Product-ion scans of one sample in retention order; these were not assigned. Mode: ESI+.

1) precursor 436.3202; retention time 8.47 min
436.3180:999, 423.6618:23, 422.2822:35, 421.2927:57, 420.2858:136, 406.2677:80, 404.2931:23, 397.2206:30, 380.2555:163, 364.2266:52, 351.2148:65, 337.1960:49, 325.1955:22, 324.1980:40, 300.1508:23, 276.1437:25, 264.1480:28, 174.1047:24

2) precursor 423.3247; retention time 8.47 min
423.3229:999, 418.9676:77, 409.2994:117, 407.2905:250, 393.2684:115, 392.2735:117, 391.2606:128, 352.8395:77, 352.6837:82, 287.0889:102, 280.1603:77, 274.0704:77, 257.0919:87, 247.0464:82, 175.1410:95, 149.0336:76, 147.1177:80, 121.0777:88

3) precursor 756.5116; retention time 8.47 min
752.4747:131, 738.4995:143, 701.4385:143, 687.5318:171, 687.4435:254, 686.4305:842, 685.4352:999, 647.4008:163, 612.9197:140, 552.3519:137, 532.2181:146, 427.2459:134, 424.2683:214, 419.3303:185, 351.7225:154, 95.0676:131, 94.0638:371, 62.0481:131

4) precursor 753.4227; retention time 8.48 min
751.5082:129, 750.9330:74, 692.3953:110, 688.4373:95, 687.4335:98, 686.5161:74, 686.4375:520, 685.4328:999, 651.2824:74, 647.4255:117, 608.3737:111, 495.2607:161, 461.1134:72, 439.1976:71, 438.2762:84, 424.1577:71, 406.8385:69, 94.0640:418

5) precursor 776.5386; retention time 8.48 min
774.5283:191, 774.1840:151, 665.4583:139, 664.4580:194, 663.4539:262, 608.3964:229, 607.3862:555, 557.4061:125, 552.3319:326, 551.3216:893, 496.2662:262, 495.2608:999, 439.2025:390, 383.1397:170, 149.0141:123, 114.0922:229, 114.0728:123, 109.0741:151

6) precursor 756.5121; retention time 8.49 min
753.7610:88, 742.5406:90, 711.4637:96, 698.3844:83, 691.9191:92, 689.4240:92, 687.4272:175, 686.4348:404, 685.4337:570, 684.9524:94, 607.3679:87, 551.2718:96, 383.1381:110, 381.8301:101, 95.0688:94, 94.0641:999, 83.1017:92, 57.0330:81

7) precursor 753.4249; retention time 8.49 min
751.4648:88, 751.1567:128, 749.9625:86, 749.5188:85, 739.5063:90, 709.3666:119, 693.2024:81, 691.4221:115, 686.4317:254, 685.4304:999, 647.4090:88, 612.3975:81, 495.2355:81, 435.2771:83, 366.7781:79, 347.1387:92, 123.0789:90, 94.0637:472

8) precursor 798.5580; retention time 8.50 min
796.5374:68, 795.5441:159, 685.4995:70, 685.4376:78, 551.3243:74, 439.2012:88, 302.2614:70, 138.1093:96, 137.1072:340, 136.1102:999, 136.0743:68, 136.0191:78, 135.1114:60, 134.0941:129, 133.0691:89, 132.8421:60, 107.0687:100, 100.0371:60

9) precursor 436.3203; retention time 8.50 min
436.3190:999, 433.2571:140, 421.3094:147, 421.2726:114, 420.3907:125, 420.2723:99, 407.2923:107, 383.2550:125, 380.2488:103, 376.3002:121, 374.2990:147, 349.1832:136, 271.1194:107, 191.7816:99, 190.1697:110, 163.1446:118, 135.0420:180, 133.0831:147

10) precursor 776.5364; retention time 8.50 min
773.5084:186, 664.4548:219, 663.4469:435, 608.3928:270, 607.3769:591, 552.3314:331, 551.3254:584, 496.2622:192, 495.2627:999, 465.8655:169, 460.0455:165, 446.2838:175, 439.2013:584, 383.1320:172, 296.0921:192, 116.1024:172, 114.0890:456, 112.0896:165

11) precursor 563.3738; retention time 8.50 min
563.3735:999, 561.3859:120, 560.4931:96, 558.5110:87, 523.3628:89, 498.4343:93, 489.0934:111, 481.4597:85, 448.3760:93, 370.1632:129, 352.6825:82, 310.3044:96, 264.1772:102, 211.1509:91, 169.0935:87, 137.1061:122, 134.0908:89, 123.0767:109

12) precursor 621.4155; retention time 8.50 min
621.4127:999, 619.4453:182, 619.3942:160, 618.3917:109, 579.4603:144, 496.9379:106, 493.3062:114, 469.3432:98, 385.2370:128, 344.2299:100, 338.3284:114, 317.1508:122, 295.2776:119, 259.1961:98, 240.9465:109, 164.1529:98, 159.1148:125, 96.0775:90

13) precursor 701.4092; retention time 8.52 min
701.4111:999, 699.4299:386, 699.3376:481, 698.9640:386, 690.0259:386, 685.9329:377, 664.4134:415, 663.4287:396, 647.8895:462, 645.3486:415, 635.6017:452, 576.3766:462, 551.3099:396, 348.2451:462, 331.2129:405, 286.0515:509, 192.1652:377, 151.1479:405

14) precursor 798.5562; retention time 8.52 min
796.5450:87, 795.5366:97, 755.0576:58, 686.4233:56, 663.4418:60, 608.3925:92, 607.3817:53, 439.1929:60, 383.1318:59, 138.1073:69, 138.0899:54, 137.1064:389, 136.1111:999, 136.0735:67, 136.0216:65, 135.0959:85, 134.0945:106, 120.0834:59

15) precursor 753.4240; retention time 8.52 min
751.4966:100, 751.1522:160, 731.1575:88, 709.3915:142, 706.4352:89, 692.9022:103, 687.4420:237, 686.4341:575, 685.4318:999, 647.4067:102, 630.3737:95, 623.4813:86, 554.8627:86, 536.9911:89, 523.8124:86, 351.7454:86, 94.0655:529, 94.0458:84

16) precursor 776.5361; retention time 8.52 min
773.4909:139, 664.4570:142, 663.4521:456, 613.4281:136, 608.4010:186, 607.3876:459, 552.3307:199, 551.3230:430, 496.2691:152, 495.2633:999, 445.2884:134, 439.2013:244, 383.1325:280, 304.3069:131, 118.0873:155, 114.1125:176, 114.0876:186, 110.0800:134

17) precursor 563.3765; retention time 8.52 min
563.3688:999, 561.3986:265, 561.3596:399, 560.3790:230, 552.4415:119, 551.6511:134, 520.3742:140, 503.3305:117, 500.7527:172, 475.3481:114, 451.2598:122, 450.2188:213, 449.2224:207, 412.3294:146, 393.1548:137, 249.1535:157, 203.1390:111, 199.1138:128

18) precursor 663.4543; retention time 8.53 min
608.3948:48, 607.3883:144, 553.3351:31, 552.3293:179, 551.3273:424, 497.2715:52, 496.2687:307, 495.2643:999, 441.2087:43, 440.2046:257, 439.2028:918, 384.1433:195, 383.1398:746, 363.1700:33, 328.0797:62, 327.0777:330, 307.1079:81, 251.0475:86

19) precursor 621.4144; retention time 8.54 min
621.4177:999, 619.4013:329, 615.1304:127, 604.3815:127, 584.3276:202, 580.3979:145, 563.3676:125, 519.3262:119, 497.2628:113, 493.2673:113, 477.3162:181, 418.2354:136, 400.1747:127, 242.9625:130, 179.1068:151, 172.1174:119, 121.0648:116, 107.0481:157

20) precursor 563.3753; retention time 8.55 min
563.3774:999, 561.3768:129, 560.3999:78, 560.3555:88, 473.6964:106, 466.4165:76, 449.2181:353, 433.2538:78, 426.1613:78, 394.1539:78, 393.1645:81, 338.0928:83, 337.1003:166, 311.0628:86, 301.1211:81, 224.1108:83, 161.1275:93, 137.0901:111

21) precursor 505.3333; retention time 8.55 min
505.3335:999, 503.3380:191, 503.3067:111, 502.8844:111, 502.3872:200, 489.3056:124, 488.7642:155, 438.2687:138, 427.3043:120, 408.3220:204, 358.2295:169, 250.1255:129, 246.2373:186, 229.1838:133, 226.1505:169, 145.0947:178, 134.1071:200, 91.9937:195

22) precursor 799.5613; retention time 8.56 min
797.5413:33, 685.4641:34, 607.3826:45, 495.2636:63, 439.1921:43, 137.1077:324, 136.1103:999, 135.0943:42, 134.0955:120, 133.0715:39, 121.0494:31, 107.0725:64, 106.0639:34, 74.0901:38, 72.8872:42, 62.8962:36, 53.0786:33, 52.0726:34

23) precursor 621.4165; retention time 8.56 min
621.4161:999, 619.8785:165, 619.4023:262, 619.2988:162, 619.0611:180, 618.4277:162, 576.9838:223, 455.1923:137, 447.2900:198, 438.2061:194, 344.1677:144, 343.0682:140, 288.1324:165, 272.0514:201, 251.0738:162, 171.0562:212, 159.0147:133, 151.1357:180

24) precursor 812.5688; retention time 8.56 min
795.3263:75, 551.3399:114, 496.2702:57, 495.2632:61, 155.1530:57, 153.1366:54, 152.1160:54, 151.1271:218, 150.1257:999, 149.9586:53, 149.1080:69, 148.1118:138, 147.0872:131, 136.1004:60, 128.9755:52, 118.9389:65, 62.9862:60, 47.0643:55

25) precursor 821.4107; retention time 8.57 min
687.4475:156, 686.4350:520, 685.4309:599, 607.4069:90, 166.1253:81, 162.1255:262, 161.1073:542, 159.0987:189, 158.0934:999, 157.0900:76, 143.0781:104, 136.9805:85, 131.8851:90, 121.9665:88, 121.0757:83, 89.0603:88, 86.9095:78, 73.9172:83

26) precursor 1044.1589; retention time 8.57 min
753.3469:128, 721.3569:159, 720.3798:163, 700.9050:178, 694.4102:202, 693.9023:248, 693.4188:326, 692.9125:491, 692.5329:117, 692.4039:480, 691.9123:886, 691.4086:999, 663.4302:135, 662.4420:187, 649.4358:130, 648.4251:204, 647.4214:334, 592.3797:130

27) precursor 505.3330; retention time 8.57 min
505.3323:999, 503.3275:221, 503.2592:74, 466.3261:98, 463.3693:112, 457.2925:109, 453.4062:154, 448.4905:77, 424.2362:116, 421.0159:119, 419.2372:151, 387.2051:179, 381.2087:165, 259.1197:91, 217.7501:56, 184.1281:144, 159.1076:165, 121.1042:140

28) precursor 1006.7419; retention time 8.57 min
1004.2509:383, 690.9624:434, 665.9125:383, 663.4628:383, 608.4005:383, 551.3428:394, 349.2748:383, 345.1432:888, 344.2916:878, 343.2784:404, 342.2761:454, 342.1825:484, 340.3578:999, 298.2061:394, 257.9387:373, 252.2041:484, 240.8017:414, 130.0855:383

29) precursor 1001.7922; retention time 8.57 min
999.6895:245, 664.4470:396, 663.4500:616, 662.8190:224, 608.3828:413, 607.3947:939, 553.3346:314, 551.3195:999, 495.2607:861, 440.2061:319, 439.2599:215, 439.1988:254, 344.2962:228, 341.2616:220, 340.2537:215, 340.2280:211, 339.2233:254, 215.1439:211

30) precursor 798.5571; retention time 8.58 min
796.5303:87, 795.5431:66, 608.3915:86, 607.3952:57, 590.7286:50, 551.3265:77, 496.2750:66, 495.2615:70, 440.2082:49, 439.2021:79, 138.1086:127, 137.9419:52, 137.1060:400, 136.1103:999, 136.0190:71, 134.0956:149, 107.0759:86, 89.8773:52

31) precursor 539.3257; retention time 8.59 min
537.4432:252, 536.3594:242, 515.2746:247, 498.2782:510, 497.2763:999, 491.7739:216, 489.8381:258, 442.2413:210, 442.2101:310, 441.2199:342, 441.1770:200, 385.1476:226, 374.9929:273, 340.9993:231, 201.0621:216, 191.1676:252, 179.1706:205, 119.0865:221

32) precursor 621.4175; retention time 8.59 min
621.4169:999, 619.4127:112, 619.2718:112, 618.8875:183, 618.4178:203, 591.5223:129, 579.3334:110, 578.3278:112, 574.3379:96, 570.8420:118, 507.5591:99, 497.2624:110, 363.1547:142, 284.3003:140, 227.9018:120, 129.0003:126, 123.1144:115, 108.0781:126

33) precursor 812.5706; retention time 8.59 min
686.4364:107, 686.1831:71, 685.4261:122, 482.3079:75, 383.1580:99, 226.9532:81, 152.1195:91, 151.1210:188, 150.1271:999, 149.1086:327, 148.1118:149, 147.0882:96, 145.0754:74, 131.0840:71, 122.0808:69, 110.9525:74, 103.0578:84, 64.9105:88

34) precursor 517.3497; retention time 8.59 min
515.3560:379, 514.8541:190, 514.8044:213, 514.4166:208, 438.2643:217, 419.2316:240, 364.1774:407, 363.1691:712, 351.6968:199, 308.1033:416, 307.1083:953, 300.8447:199, 281.0576:259, 252.0365:190, 251.0467:999, 217.1689:204, 160.1159:194, 63.9598:227

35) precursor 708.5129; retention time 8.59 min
705.4637:404, 689.4038:247, 687.4660:292, 670.5017:241, 663.4434:415, 662.4600:281, 607.4047:281, 607.3904:550, 607.3771:337, 551.3278:561, 496.2632:281, 495.2637:999, 474.2247:320, 440.1985:253, 439.1928:533, 317.2043:247, 307.1071:309, 150.1243:298

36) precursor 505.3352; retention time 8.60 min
505.3381:999, 503.7413:161, 503.4157:203, 503.3407:347, 474.2681:127, 447.3361:155, 443.8237:113, 389.2168:155, 373.2797:182, 312.1623:137, 258.8697:175, 241.1971:189, 233.2239:113, 223.1403:117, 165.1645:148, 163.1499:168, 156.0841:155, 107.0851:168

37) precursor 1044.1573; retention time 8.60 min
753.3662:135, 721.3813:182, 720.3737:139, 700.4269:150, 694.9091:157, 693.4148:232, 692.9118:292, 692.4096:933, 691.9100:988, 691.4137:999, 664.3139:117, 662.4469:164, 648.4312:184, 648.2972:126, 647.4301:224, 608.2565:146, 591.3625:139, 383.3198:139

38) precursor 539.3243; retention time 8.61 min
539.3226:315, 537.3783:206, 537.3208:185, 537.2722:244, 527.1931:190, 499.2979:244, 498.2830:429, 497.3820:179, 497.2721:999, 477.2939:195, 441.2195:413, 283.2674:217, 271.1425:239, 265.0159:212, 243.1267:310, 215.0795:271, 148.1505:185, 141.0709:228

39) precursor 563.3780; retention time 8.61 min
563.3750:999, 561.3798:151, 560.4793:100, 560.4228:112, 560.3200:84, 518.2511:91, 502.7677:109, 450.2228:105, 430.2754:102, 394.1603:86, 389.1459:82, 359.3903:95, 290.1765:112, 284.9449:116, 279.2285:102, 271.1589:84, 260.1264:126, 149.0118:98

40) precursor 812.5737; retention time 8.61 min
809.5054:63, 789.2245:43, 685.4296:63, 667.2995:63, 663.4420:47, 608.4048:58, 495.2711:45, 430.1268:48, 153.1044:44, 152.1087:49, 151.1254:163, 150.1251:999, 149.1053:115, 148.1116:203, 147.0943:48, 117.0663:52, 103.1426:44, 81.8923:42

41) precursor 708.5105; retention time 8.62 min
706.8144:422, 687.4606:482, 663.4646:706, 647.4063:508, 626.3817:517, 607.3904:999, 582.4033:405, 552.3414:517, 552.3070:500, 551.3273:715, 495.2592:655, 445.2713:422, 440.1941:594, 439.2000:620, 421.3669:405, 363.2191:448, 268.3019:577, 179.1199:491

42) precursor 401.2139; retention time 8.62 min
399.2992:484, 353.1801:565, 324.6599:515, 305.1128:414, 296.1163:565, 278.1220:535, 278.0812:999, 253.0993:818, 246.1808:515, 245.1824:626, 236.1143:454, 203.1786:434, 198.1291:474, 192.1430:515, 191.1492:444, 183.8228:484, 175.0121:585, 161.1374:414

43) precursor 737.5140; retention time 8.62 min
693.8318:406, 685.4478:831, 665.4344:395, 648.4194:435, 647.4567:445, 619.3874:395, 607.3754:524, 551.3239:752, 496.2689:406, 495.2681:999, 475.2870:435, 439.2004:959, 408.7560:415, 390.2579:425, 327.0708:395, 316.0460:395, 159.8187:435, 135.1277:475

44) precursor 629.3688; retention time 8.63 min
629.3692:999, 627.5172:209, 626.4362:231, 626.3814:179, 625.9581:529, 620.4427:201, 613.3338:298, 592.3304:253, 506.4651:186, 442.2187:231, 426.8264:253, 351.0883:268, 306.8082:410, 295.1818:403, 273.1322:224, 265.1800:216, 134.0954:432, 124.1146:261

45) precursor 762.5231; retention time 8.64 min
759.8336:331, 726.3907:331, 725.3771:628, 685.4058:520, 665.4574:391, 608.3901:493, 607.3942:709, 561.3700:324, 553.3308:324, 551.3281:898, 495.2577:999, 439.2006:648, 434.2645:338, 428.3081:331, 383.1377:466, 216.0935:331, 102.1250:709, 101.1110:351

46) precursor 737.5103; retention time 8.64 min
735.9816:537, 735.4906:698, 722.3562:580, 707.3658:494, 685.4285:537, 663.4352:494, 648.4133:860, 647.4404:569, 625.8834:526, 607.3945:870, 591.3765:548, 495.2612:999, 479.2394:827, 439.2019:559, 383.1460:623, 382.3905:559, 375.2238:515, 227.1990:526

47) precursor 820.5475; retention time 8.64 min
818.6488:113, 818.1871:84, 687.5022:76, 687.4344:168, 686.4440:161, 685.4323:999, 649.4247:79, 570.0237:110, 552.3447:81, 551.3267:86, 163.1421:84, 162.1250:247, 161.1071:240, 160.1107:182, 159.0865:292, 158.0945:774, 155.0933:76, 135.0906:79

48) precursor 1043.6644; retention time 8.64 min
1041.0061:163, 757.4269:147, 723.3911:179, 701.4210:179, 700.4006:136, 694.9124:155, 693.9090:204, 693.4094:342, 692.9119:410, 692.4020:342, 691.9024:852, 691.5161:141, 691.4097:999, 690.4364:182, 647.4152:271, 423.1499:147, 385.2878:185, 384.3210:136

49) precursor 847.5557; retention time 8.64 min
845.5919:333, 845.0869:333, 807.9911:345, 688.2539:240, 686.4335:390, 685.4294:402, 650.2670:244, 190.1517:300, 189.1357:309, 188.1101:305, 187.1185:227, 186.1303:256, 185.1068:999, 185.0500:361, 184.1626:329, 184.1089:479, 147.1853:264, 103.0476:244

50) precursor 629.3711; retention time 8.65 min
629.3683:999, 627.4026:147, 627.3677:147, 627.3196:158, 626.9241:174, 626.4358:162, 626.3981:147, 626.2963:185, 606.4223:193, 563.3917:201, 500.2798:143, 363.0555:170, 360.2054:208, 334.2148:143, 329.9493:143, 236.9498:170, 164.1044:147, 99.0857:162

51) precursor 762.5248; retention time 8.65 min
740.3668:250, 725.3640:729, 710.3488:357, 697.4113:250, 664.4979:301, 663.4384:301, 608.3903:504, 607.3965:566, 552.3339:403, 551.3276:469, 496.2669:999, 495.2576:652, 439.2068:907, 438.8679:311, 322.6865:321, 102.1255:525, 100.0768:270, 99.0837:245

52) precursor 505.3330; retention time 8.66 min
505.3368:999, 503.3132:227, 463.3298:232, 447.2638:150, 370.3124:219, 343.2150:159, 337.0846:210, 327.2001:171, 313.1508:154, 299.1136:159, 291.0651:210, 283.0695:193, 281.1706:171, 207.0208:167, 203.1216:227, 201.1577:210, 169.1038:129, 119.9676:193

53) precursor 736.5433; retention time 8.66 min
733.5284:770, 722.3939:468, 681.0092:604, 663.4540:874, 662.4333:500, 648.4273:822, 647.4252:656, 608.3992:583, 607.3946:999, 551.3282:832, 525.3295:562, 499.2742:468, 467.9684:573, 440.1573:489, 409.7644:583, 350.2122:593, 299.1273:489, 192.1317:468

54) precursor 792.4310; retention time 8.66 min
781.0197:311, 770.5087:347, 756.8239:353, 743.9890:274, 686.4355:518, 685.4247:999, 553.3438:372, 497.2797:512, 496.2680:414, 495.2759:609, 491.4509:341, 439.1891:280, 244.1548:305, 134.1142:274, 134.0941:737, 133.0790:347, 130.1570:457, 84.1099:353

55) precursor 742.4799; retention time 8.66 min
740.8110:287, 739.4998:302, 738.5266:261, 738.4888:461, 702.4143:251, 686.4520:548, 685.4335:830, 552.3313:277, 551.3233:620, 497.2671:466, 495.2626:999, 440.2010:487, 439.2039:917, 421.7178:241, 410.2498:287, 383.1476:394, 136.1105:389, 110.9272:282

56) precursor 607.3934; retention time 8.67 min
605.8882:237, 605.4067:999, 552.3796:242, 524.2672:222, 495.2753:358, 495.2565:434, 440.2004:262, 439.2010:414, 384.1554:212, 383.1620:227, 383.1342:333, 361.1390:212, 328.0781:308, 327.0665:212, 273.0136:232, 251.0350:212, 238.8316:247, 199.1808:282

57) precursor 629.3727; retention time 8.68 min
629.3684:999, 571.4028:80, 564.4444:80, 564.3923:93, 563.3809:82, 546.4225:89, 510.8330:80, 495.2667:78, 402.0632:86, 385.1199:76, 375.1931:84, 355.2928:89, 269.2155:80, 265.1811:82, 238.0481:78, 126.0937:107, 123.0370:97, 88.0338:82

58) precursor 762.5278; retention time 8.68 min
760.5440:290, 759.4058:333, 746.4891:333, 664.4297:290, 663.4497:296, 663.4405:413, 631.3830:302, 608.3065:284, 607.3925:728, 553.3365:314, 552.3267:444, 551.3199:370, 496.2687:987, 495.2574:999, 439.2056:419, 383.1501:364, 327.0783:567, 153.0502:290

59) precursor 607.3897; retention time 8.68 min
605.4310:598, 605.3926:473, 605.0512:293, 604.8896:305, 604.4276:293, 551.3055:323, 534.3372:263, 495.3979:383, 495.2533:999, 441.2132:305, 439.2037:479, 383.1491:497, 355.0678:251, 350.3391:263, 328.0728:335, 327.0682:532, 252.0458:251, 251.0420:263

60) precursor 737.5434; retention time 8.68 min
736.0250:495, 735.1558:663, 699.4365:476, 629.4040:495, 607.3900:532, 585.4236:439, 552.3497:448, 552.3193:803, 551.3479:439, 551.3117:588, 496.2728:570, 495.2601:999, 471.0223:448, 409.2626:495, 404.2893:542, 351.2338:579, 331.9882:448, 219.1678:514

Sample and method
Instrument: maXis
Extract: methanol
Run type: standard
Dose: 10 µM
Project: NIH Pharmacologically Active Library
MassIVE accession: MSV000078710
